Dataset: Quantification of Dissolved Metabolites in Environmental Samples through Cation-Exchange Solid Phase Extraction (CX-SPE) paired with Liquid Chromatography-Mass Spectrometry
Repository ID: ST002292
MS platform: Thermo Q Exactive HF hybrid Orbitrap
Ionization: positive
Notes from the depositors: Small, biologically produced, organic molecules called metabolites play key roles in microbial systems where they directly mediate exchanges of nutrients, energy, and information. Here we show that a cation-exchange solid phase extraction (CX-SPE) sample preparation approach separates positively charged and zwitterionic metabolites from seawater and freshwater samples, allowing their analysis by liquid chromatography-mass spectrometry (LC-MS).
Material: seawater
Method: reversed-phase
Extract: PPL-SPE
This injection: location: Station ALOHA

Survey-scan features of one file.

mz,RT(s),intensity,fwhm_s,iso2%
96.045,49,3.5e5,6,-
171.055,49,1.9e5,12,-
261.095,49,1.7e5,5,-
232.527,49,1.6e5,4,-
110.522,49,1.4e5,9,-
201.972,49,1.2e5,3,-
260.505,49,1.1e5,2,-
179.037,49,7.7e4,6,-
195.077,49,7.2e4,4,-
198.074,49,6.5e4,3,-
421.031,49,6.3e4,3,-
352.059,49,5.0e5,4,-
216.518,49,4.4e5,4,-
218.529,49,3.9e5,4,-
172.977,49,3.5e5,7,-
229.043,49,3.4e5,3,-
432.029,49,2.1e5,4,-
423.019,49,1.8e5,5,-
217.534,49,1.6e5,4,-
214.004,49,1.1e5,5,-
221.018,49,1.0e5,3,-
91.028,49,9.4e4,5,-
130.098,49,8.4e4,6,-
437.008,49,7.6e4,3,-
258.109,49,7.2e4,2,-
225.524,49,4.3e5,5,-
208.530,49,1.5e5,4,-
607.949,49,1.3e5,6,-
155.107,49,9.2e4,11,-
155.993,49,8.6e4,2,-
284.110,49,8.4e4,5,-
122.097,49,8.3e4,10,-
291.155,49,7.4e4,2,-
229.072,49,7.2e4,5,-
94.006,49,7.2e4,4,-
119.086,49,7.0e4,7,-
329.098,49,6.9e4,3,-
124.048,49,6.7e4,5,-
136.062,49,6.7e4,5,-
130.050,50,4.1e5,2,-
128.951,50,2.3e5,7,-
159.055,50,2.0e5,12,-
252.974,50,1.1e5,6,-
163.039,50,1.0e5,5,-
244.118,50,7.2e4,5,-
167.107,50,8.5e4,6,-
113.108,50,7.5e4,3,-
180.990,50,6.6e4,2,-
155.082,50,2.3e5,7,-
99.081,50,2.0e5,7,-
188.128,50,9.8e4,7,-
157.083,51,3.4e5,4,-
139.073,51,3.2e5,4,-
213.925,51,1.0e5,5,-
99.014,51,7.7e4,7,-
165.091,51,6.1e4,5,-
195.994,51,6.1e4,3,-
171.993,51,2.2e5,6,-
176.972,51,2.1e5,6,-
582.939,51,1.4e5,6,-
169.977,51,1.4e5,5,-
603.944,51,8.4e4,4,-
111.056,51,7.5e4,3,-
196.048,51,1.8e5,7,-
148.039,51,1.5e5,12,-
339.069,52,2.5e5,10,-
192.160,52,2.2e5,7,-
114.972,52,1.7e5,7,-
128.082,52,6.7e4,3,-
566.923,52,3.4e5,6,17
602.944,52,2.3e5,6,-
218.975,52,2.0e5,6,-
391.284,52,1.7e5,8,-
148.977,52,1.7e5,7,-
223.988,52,1.1e5,9,-
195.959,52,9.7e4,6,-
216.879,52,8.3e4,3,-
284.171,52,7.6e4,5,-
210.058,52,4.9e5,183,-
130.967,52,1.3e5,7,-
184.540,52,1.2e5,8,-
200.973,52,1.0e5,9,-
114.966,52,7.2e4,4,-
202.997,52,7.0e4,4,-
523.902,52,6.9e4,2,-
199.169,52,6.7e4,5,-
98.985,52,6.5e4,3,-
354.033,52,6.4e4,3,-
235.169,52,6.2e4,2,-
559.923,53,3.4e5,5,-
525.896,53,3.4e5,6,18
215.087,53,3.1e5,123,-
160.023,53,2.3e5,173,-
164.062,53,1.1e5,2,-
219.084,53,9.7e4,7,-
117.111,53,9.1e4,5,-
163.056,53,3.5e5,2,-
146.118,53,2.1e5,4,-
541.912,53,1.5e5,3,-
577.934,53,1.1e5,6,-
